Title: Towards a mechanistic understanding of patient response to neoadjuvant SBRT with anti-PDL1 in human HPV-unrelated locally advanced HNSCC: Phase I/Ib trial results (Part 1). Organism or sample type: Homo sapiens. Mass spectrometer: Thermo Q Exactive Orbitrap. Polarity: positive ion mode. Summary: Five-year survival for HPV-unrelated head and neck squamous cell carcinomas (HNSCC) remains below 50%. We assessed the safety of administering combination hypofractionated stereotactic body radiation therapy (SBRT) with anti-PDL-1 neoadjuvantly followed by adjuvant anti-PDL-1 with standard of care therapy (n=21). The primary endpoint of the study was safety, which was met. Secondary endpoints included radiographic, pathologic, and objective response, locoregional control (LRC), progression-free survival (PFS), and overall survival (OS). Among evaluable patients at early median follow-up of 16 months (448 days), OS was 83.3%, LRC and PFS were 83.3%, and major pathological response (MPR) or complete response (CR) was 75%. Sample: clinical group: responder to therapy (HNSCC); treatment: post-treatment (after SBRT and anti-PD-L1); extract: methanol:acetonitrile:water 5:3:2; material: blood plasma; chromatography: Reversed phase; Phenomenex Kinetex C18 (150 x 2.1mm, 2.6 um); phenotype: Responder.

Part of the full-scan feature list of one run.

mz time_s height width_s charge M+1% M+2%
343.787 229 9.8e4 4 - - -
129.524 229 8.5e4 5 - - -
469.312 229 8.5e4 2 - - -
744.552 229 5.3e4 4 - - -
702.561 230 2.0e5 4 - - -
120.026 230 1.3e5 4 - - -
813.682 230 1.2e5 4 - - -
165.983 230 2.9e5 17 - - -
150.996 230 2.7e5 14 - - -
124.956 230 2.6e5 6 - - -
468.308 230 2.6e5 4 - - -
675.543 230 2.2e5 4 1 41 -
420.763 230 1.8e5 5 2 49 -
200.012 230 1.8e5 12 - - -
192.022 230 1.5e5 6 - - -
133.993 230 1.5e5 6 - - -
166.004 230 1.5e5 4 - - -
785.650 230 1.2e5 4 - - -
219.976 230 1.1e5 6 - - -
287.134 230 1.0e5 4 - - -
100.012 230 9.9e4 8 - - -
108.962 230 9.8e4 5 - - -
140.021 230 9.4e4 8 - - -
113.519 230 8.9e4 6 - - -
187.071 230 8.1e4 3 - - -
141.951 230 5.1e4 3 - - -
310.154 230 3.6e5 3 2 34 -
237.020 230 2.9e5 8 - - -
614.776 230 2.9e5 6 - - -
343.285 230 2.6e5 4 - - -
418.747 230 2.5e5 5 1 29 -
546.355 230 2.5e5 4 1 28 -
168.999 230 2.3e5 16 - - -
301.168 230 2.3e5 2 - - -
166.991 230 2.3e5 6 - - -
342.277 230 1.9e5 5 2 57 -
125.530 230 1.8e5 7 - - -
380.256 230 1.7e5 6 - - -
154.967 230 1.6e5 6 - - -
478.329 230 1.5e5 5 - - -
311.152 230 1.5e5 2 - - -
137.037 230 1.5e5 6 - - -
199.015 230 1.4e5 6 - - -
131.021 230 1.3e5 6 - - -
98.014 230 1.2e5 6 - - -
91.009 230 1.1e5 5 - - -
570.355 230 1.1e5 2 - - -
116.015 230 1.0e5 5 - - -
548.371 230 9.2e4 4 - - -
379.243 230 8.7e4 2 - - -
193.999 230 7.6e4 17 - - -
107.026 230 7.3e4 3 - - -
192.062 230 7.1e4 12 - - -
757.556 230 7.1e4 2 - - -
125.972 230 5.7e4 3 - - -
217.979 231 3.3e5 9 - - -
482.324 231 2.8e5 4 1 29 -
289.641 231 2.3e5 4 2 37 -
342.015 231 1.9e5 11 - - -
82.066 231 1.4e5 13 - - -
329.270 231 1.1e5 4 - - -
140.011 231 1.1e5 10 - - -
378.242 231 1.0e5 8 - - -
112.967 231 9.4e4 17 - - -
286.635 231 8.8e4 4 - - -
568.339 231 8.8e4 3 - - -
212.986 231 8.5e4 8 - - -
510.355 231 7.9e4 5 - - -
111.092 231 6.4e4 11 - - -
196.993 231 1.7e5 17 - - -
119.014 231 1.6e5 17 - - -
290.639 231 1.2e5 4 - - -
224.992 231 7.7e4 5 - - -
171.076 231 7.4e4 11 - - -
309.154 232 1.1e5 7 - - -
310.162 232 2.5e5 2 2 30 -
176.953 232 1.4e5 18 - - -
494.324 232 5.7e4 3 - - -
533.938 232 5.1e4 2 - - -
142.086 232 4.9e4 3 - - -
194.975 232 4.5e4 2 - - -
152.036 232 4.1e4 2 - - -
80.050 233 2.1e5 18 - - -
512.334 233 1.3e5 4 - - -
115.016 233 1.0e5 8 - - -
584.205 233 7.4e4 4 - - -
338.341 233 7.1e4 8 - - -
202.509 233 7.0e4 5 - - -
110.072 233 7.0e4 10 - - -
371.327 233 6.7e4 3 - - -
140.070 233 6.4e4 8 - - -
162.984 233 5.0e4 2 - - -
112.040 233 4.6e4 3 - - -
287.643 234 6.8e4 1 - - -
96.515 234 3.9e4 2 - - -
296.146 234 2.8e5 6 2 35 -
582.207 234 2.1e5 23 - - -
160.984 234 1.5e5 17 - - -
656.225 234 1.4e5 10 - - -
198.010 234 7.5e4 7 - - -
109.076 234 5.0e4 3 - - -
98.985 235 2.4e5 31 - - -
131.053 235 7.0e4 15 - - -
239.118 235 6.0e4 6 - - -
159.989 235 5.7e4 2 - - -
118.028 235 5.3e4 6 - - -
194.117 235 4.8e4 5 - - -
119.523 235 2.1e5 8 - - -
110.669 235 1.2e5 8 - - -
83.082 235 8.2e4 12 - - -
206.020 235 6.4e4 6 - - -
88.113 235 4.8e4 3 - - -
94.066 235 4.7e4 5 - - -
90.008 235 3.5e5 8 - - -
94.547 235 2.5e5 10 - - -
119.026 235 2.2e5 8 - - -
175.955 235 6.7e4 4 - - -
316.659 235 6.7e4 3 - - -
203.022 235 6.3e4 6 - - -
299.258 235 4.6e4 4 - - -
90.006 235 1.9e5 8 - - -
583.207 235 1.1e5 21 - - -
179.014 235 1.0e5 7 - - -
135.992 235 5.8e4 9 - - -
212.011 236 9.6e4 13 - - -
120.015 236 7.8e4 2 - - -
89.011 236 6.4e4 3 - - -
209.946 236 5.4e4 3 - - -
96.515 236 5.3e4 6 - - -
131.035 236 2.0e5 9 - - -
129.536 236 1.7e5 6 - - -
308.857 236 1.6e5 6 - - -
102.067 236 1.5e5 21 - - -
282.910 236 1.4e5 6 - - -
113.035 236 1.0e5 29 - - -
84.067 236 7.0e4 8 - - -
341.923 236 6.4e4 4 - - -
318.886 237 3.1e5 5 - - -
169.977 237 3.1e5 7 - - -
211.987 237 2.9e5 7 - - -
133.927 237 1.9e5 10 - - -
287.888 237 1.8e5 6 - - -
481.981 237 1.7e5 5 - - -
375.878 237 1.6e5 5 - - -
344.014 237 1.3e5 5 - - -
219.499 237 1.3e5 4 - - -
320.883 237 1.2e5 5 - - -
67.997 237 1.1e5 7 - - -
222.016 237 1.1e5 8 - - -
173.956 237 1.1e5 7 - - -
100.051 237 1.1e5 18 - - -
190.967 237 1.1e5 14 - - -
329.006 237 9.9e4 8 - - -
310.854 237 9.0e4 6 - - -
217.104 237 8.7e4 14 - - -
247.943 237 8.3e4 10 - - -
181.993 237 7.4e4 7 - - -
174.999 237 7.1e4 7 - - -
296.038 237 6.9e4 4 - - -
658.223 237 6.5e4 6 - - -
169.997 237 6.4e4 8 - - -
178.949 237 6.3e4 21 - - -
186.131 237 5.3e4 7 - - -
122.060 237 5.2e4 2 - - -
115.522 237 4.9e4 3 - - -
111.985 237 1.5e5 11 - - -
100.012 237 6.6e4 9 - - -
231.993 237 6.5e4 8 - - -
517.958 237 4.0e4 3 - - -
117.960 237 1.7e5 26 - - -
157.006 237 1.3e5 6 - - -
175.492 237 1.3e5 7 - - -
169.006 237 8.6e4 7 - - -
89.004 237 7.6e4 7 - - -
69.496 237 7.2e4 5 - - -
139.996 237 6.6e4 7 - - -
155.987 238 3.2e5 10 - - -
114.964 238 2.2e5 9 - - -
153.998 238 1.5e5 8 - - -
367.991 238 1.1e5 5 - - -
381.986 238 1.0e5 6 - - -
302.019 238 1.0e5 7 - - -
183.982 238 9.7e4 6 - - -
216.983 238 9.5e4 4 - - -
197.001 238 8.6e4 7 - - -
184.989 238 8.2e4 7 - - -
242.022 238 7.8e4 6 - - -
442.970 238 7.5e4 4 - - -
241.002 238 6.2e4 9 - - -
184.018 238 4.5e4 2 - - -
146.053 238 4.0e4 3 - - -
287.980 238 2.9e5 10 - - -
486.960 238 2.1e5 4 - - -
157.988 238 1.8e5 19 - - -
137.000 238 1.7e5 8 - - -
109.377 238 1.2e5 7 - - -
225.015 238 1.2e5 7 - - -
227.011 238 1.2e5 10 - - -
657.226 238 1.0e5 15 - - -
326.920 238 9.6e4 6 - - -
169.002 238 9.1e4 14 - - -
537.166 238 9.0e4 29 - - -
331.915 238 8.9e4 11 - - -
115.017 238 7.8e4 11 - - -
313.928 238 7.5e4 11 - - -
329.918 238 7.5e4 6 - - -
330.915 238 7.0e4 10 - - -
312.943 238 6.2e4 10 - - -
277.860 238 6.0e4 3 - - -
129.959 238 5.7e4 6 - - -
135.080 238 5.6e4 4 - - -
153.916 238 5.6e4 3 - - -
82.639 238 5.4e4 5 - - -
120.015 238 5.1e4 4 - - -
83.486 238 4.9e4 5 - - -
70.041 238 4.9e4 3 - - -
322.077 238 4.5e4 5 - - -
123.045 238 4.1e4 3 - - -
72.938 238 3.1e5 10 - - -
631.803 238 2.7e5 17 - - -
183.985 238 2.6e5 6 2 29 -
96.961 238 2.6e5 8 - - -
99.013 238 2.2e5 9 - - -
234.956 238 1.7e5 11 - - -
139.963 238 1.5e5 10 - - -
161.494 238 1.0e5 7 - - -
170.985 238 9.7e4 10 - - -
138.495 238 8.2e4 4 - - -
87.005 238 7.6e4 8 - - -
224.996 238 7.0e4 10 - - -
202.509 238 6.8e4 10 - - -
113.519 238 6.7e4 3 - - -
100.957 238 5.2e4 2 - - -
131.031 238 5.1e4 3 - - -
173.953 238 4.2e4 5 - - -
173.030 239 3.5e5 19 - - -
199.975 239 1.3e5 10 - - -
122.964 239 1.2e5 8 - - -
165.994 239 1.1e5 11 - - -
112.051 239 8.7e4 7 - - -
192.976 239 7.6e4 17 - - -
100.933 239 5.8e4 5 - - -
108.523 239 5.7e4 6 - - -
89.011 239 5.2e4 4 - - -
684.201 239 5.1e4 3 - - -
117.066 239 4.7e4 11 - - -
102.509 239 3.7e4 3 - - -
140.070 239 6.3e4 3 - - -
188.000 239 4.3e4 2 - - -
99.011 239 9.6e4 7 - - -
94.546 240 2.2e5 8 - - -
109.377 240 8.3e4 3 - - -
115.522 240 6.4e4 4 - - -
108.525 240 5.7e4 6 - - -
83.040 240 5.2e4 12 - - -
127.972 241 5.1e4 15 - - -
103.032 241 4.9e4 4 - - -
199.000 241 4.6e4 5 - - -
184.933 241 3.9e4 5 - - -
228.232 241 3.8e4 3 - - -
159.989 242 4.8e4 4 - - -
268.104 242 2.1e5 50 - - -
536.165 242 2.0e5 28 - - -
140.070 242 5.8e4 2 - - -
138.480 242 5.1e4 11 - - -
447.117 242 4.5e4 4 - - -
636.758 242 4.5e4 11 - - -
112.520 242 2.0e5 2 - - -
190.071 242 1.6e5 28 - - -
111.081 242 3.7e4 3 - - -
181.026 242 3.3e4 3 - - -
193.989 243 1.7e5 12 - - -
125.964 243 6.1e4 18 - - -
159.006 243 4.8e4 19 - - -
201.991 243 1.6e5 14 - - -
177.087 243 1.6e5 19 - - -
105.091 243 1.6e5 30 - - -
132.004 243 7.9e4 18 - - -
584.204 243 6.9e4 11 - - -
229.012 243 6.4e4 8 - - -
161.050 243 5.4e4 16 - - -
194.117 243 5.2e4 12 - - -
367.991 243 4.8e4 5 - - -
127.074 243 4.7e4 4 - - -
559.131 243 4.4e4 8 - - -
133.086 243 4.1e4 2 - - -
141.051 243 4.0e4 2 - - -
191.962 243 4.0e4 8 - - -
667.175 243 3.8e4 8 - - -
168.102 243 3.7e4 9 - - -
112.520 243 2.1e5 2 - - -
129.055 243 1.8e5 38 - - -
190.979 243 1.3e5 20 - - -
186.076 243 6.9e4 18 - - -
329.030 243 5.4e4 7 - - -
612.184 243 5.0e4 23 - - -
123.081 243 4.7e4 3 - - -
328.983 243 4.6e4 6 - - -
194.975 243 4.4e4 10 - - -
84.067 243 4.1e4 3 - - -
181.994 243 3.5e4 1 - - -
140.070 244 8.6e4 3 - - -
126.537 244 5.2e4 2 - - -
485.112 244 4.1e4 23 - - -
134.045 244 4.0e4 3 - - -
85.066 244 3.6e4 7 - - -
94.066 245 5.1e4 14 - - -
178.086 245 4.3e4 3 - - -
88.113 245 4.0e4 5 - - -
196.154 245 3.9e4 6 - - -
115.087 245 3.5e4 3 - - -
156.984 246 1.1e5 9 - - -
140.070 246 7.4e4 4 - - -
538.164 246 6.9e4 17 - - -
533.938 246 6.7e4 8 - - -
658.224 246 6.0e4 16 - - -
332.206 246 5.6e4 7 - - -
184.933 246 5.4e4 5 - - -
182.033 246 5.4e4 12 - - -
204.087 246 5.4e4 21 - - -
171.006 246 5.0e4 6 - - -
180.102 246 4.8e4 3 - - -
162.076 246 4.4e4 42 - - -
183.982 246 4.0e4 3 - - -
130.077 246 3.7e4 7 - - -
138.091 246 3.7e4 5 - - -
143.081 246 3.5e4 3 - - -
411.093 246 3.1e4 3 - - -
130.123 246 3.1e4 5 - - -
241.104 247 7.0e4 20 - - -
219.976 247 4.2e4 5 - - -
109.377 247 3.7e4 3 - - -
83.487 247 3.2e4 3 - - -
287.149 247 3.1e4 1 - - -
82.638 247 3.8e4 3 - - -
167.081 247 3.4e4 11 - - -
171.102 247 3.2e4 4 - - -
198.010 247 8.2e4 9 - - -
154.050 247 3.5e4 6 - - -
521.137 247 3.2e4 5 - - -
99.014 248 2.2e5 7 - - -
94.547 248 8.6e4 10 - - -
113.108 248 7.0e4 19 - - -
69.995 248 3.7e4 5 - - -
142.961 248 3.0e4 4 - - -
118.065 249 6.1e4 29 - - -
106.050 249 3.2e4 8 - - -
111.067 249 2.9e4 4 - - -
188.978 249 2.8e4 7 - - -
349.017 249 3.3e4 5 - - -
85.048 249 3.1e4 4 - - -
288.004 249 2.8e4 2 - - -
140.986 249 2.7e4 3 - - -
190.993 250 7.4e4 21 - - -
128.082 250 4.9e4 37 - - -
241.002 250 4.0e4 4 - - -
201.976 250 3.8e4 3 - - -
332.206 250 3.6e4 3 - - -
182.022 250 3.3e4 3 - - -
155.081 250 3.2e4 15 - - -
143.070 250 2.8e4 5 - - -
140.071 250 8.1e4 16 - - -
184.003 250 4.0e4 4 - - -
184.097 250 3.3e4 13 - - -
150.077 250 3.1e4 4 - - -
183.138 252 2.8e4 2 - - -
143.082 252 2.8e4 5 - - -
374.097 252 2.8e4 3 - - -
90.009 253 8.2e4 6 - - -
70.041 253 4.0e4 3 - - -
297.242 253 2.9e4 17 - - -
162.998 254 9.0e4 27 - - -
112.520 254 7.3e4 6 - - -
185.023 254 6.9e4 20 - - -
194.081 254 3.2e4 4 - - -
667.176 254 3.1e4 38 - - -
411.093 254 3.0e4 20 - - -
287.149 254 2.5e4 2 - - -
152.036 254 4.5e4 21 - - -
332.206 254 3.7e4 6 - - -
301.141 254 3.6e4 27 - - -
510.185 254 3.5e4 36 - - -
126.537 254 3.0e4 3 - - -
168.102 254 2.9e4 5 - - -
309.130 254 2.8e4 3 - - -
108.056 254 2.8e4 6 - - -
367.991 254 2.6e4 6 - - -
112.062 255 3.3e4 7 - - -
99.014 256 1.2e5 4 - - -
83.038 256 3.2e4 3 - - -
181.026 256 2.9e4 9 - - -
429.088 257 2.7e4 3 - - -
149.060 257 2.4e4 3 - - -
142.962 258 2.2e4 5 - - -
595.135 258 2.6e4 5 - - -
447.099 258 2.9e4 6 - - -
337.075 258 2.5e4 5 - - -
374.098 258 2.4e4 5 - - -
124.059 259 2.6e4 7 - - -
140.034 259 2.7e4 6 - - -
